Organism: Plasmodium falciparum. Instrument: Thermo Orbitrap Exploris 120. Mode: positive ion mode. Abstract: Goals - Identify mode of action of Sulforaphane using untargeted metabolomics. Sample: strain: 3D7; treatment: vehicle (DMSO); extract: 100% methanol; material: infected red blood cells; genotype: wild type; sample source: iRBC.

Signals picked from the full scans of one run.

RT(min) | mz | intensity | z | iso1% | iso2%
6.17 | 661.498 | 8.7e5 | - | - | -
6.19 | 484.386 | 2.3e6 | - | - | -
6.19 | 522.356 | 2.2e6 | 1 | 31 | -
6.19 | 209.165 | 2.1e6 | - | - | -
6.19 | 480.310 | 2.0e6 | - | - | -
6.19 | 482.325 | 1.9e6 | - | - | -
6.19 | 566.428 | 1.8e6 | 2 | 45 | -
6.19 | 652.410 | 1.5e6 | - | - | -
6.19 | 680.429 | 1.5e6 | - | - | -
6.19 | 508.377 | 1.5e6 | - | - | -
6.19 | 658.415 | 1.4e6 | - | - | -
6.19 | 690.659 | 1.4e6 | - | - | -
6.19 | 671.925 | 1.4e6 | - | - | -
6.19 | 491.299 | 1.3e6 | - | - | -
6.19 | 676.228 | 1.2e6 | - | - | -
6.19 | 113.337 | 1.1e6 | - | - | -
6.19 | 239.139 | 1.1e6 | - | - | -
6.19 | 689.433 | 1.0e6 | 1 | 68 | -
6.19 | 661.309 | 9.7e5 | - | - | -
6.19 | 710.225 | 9.7e5 | 3 | 102 | -
6.19 | 693.735 | 9.3e5 | - | - | -
6.19 | 510.392 | 8.9e5 | - | - | -
6.19 | 758.223 | 8.2e5 | - | - | -
6.19 | 711.448 | 7.9e5 | - | - | -
6.19 | 100.112 | 7.6e5 | - | - | -
6.19 | 724.679 | 6.0e5 | - | - | -
6.19 | 80.037 | 5.3e5 | - | - | -
6.19 | 198.149 | 5.2e5 | - | - | -
6.20 | 469.338 | 2.2e6 | 1 | 45 | -
6.20 | 130.086 | 2.1e6 | - | - | -
6.20 | 77.394 | 1.8e6 | - | - | -
6.20 | 343.296 | 1.8e6 | - | - | -
6.20 | 228.173 | 1.5e6 | - | - | -
6.20 | 482.361 | 1.5e6 | - | - | -
6.20 | 660.416 | 1.5e6 | - | - | -
6.20 | 226.180 | 1.4e6 | - | - | -
6.20 | 203.086 | 1.2e6 | - | - | -
6.20 | 247.166 | 1.1e6 | - | - | -
6.20 | 670.867 | 1.0e6 | - | - | -
6.20 | 663.020 | 9.6e5 | - | - | -
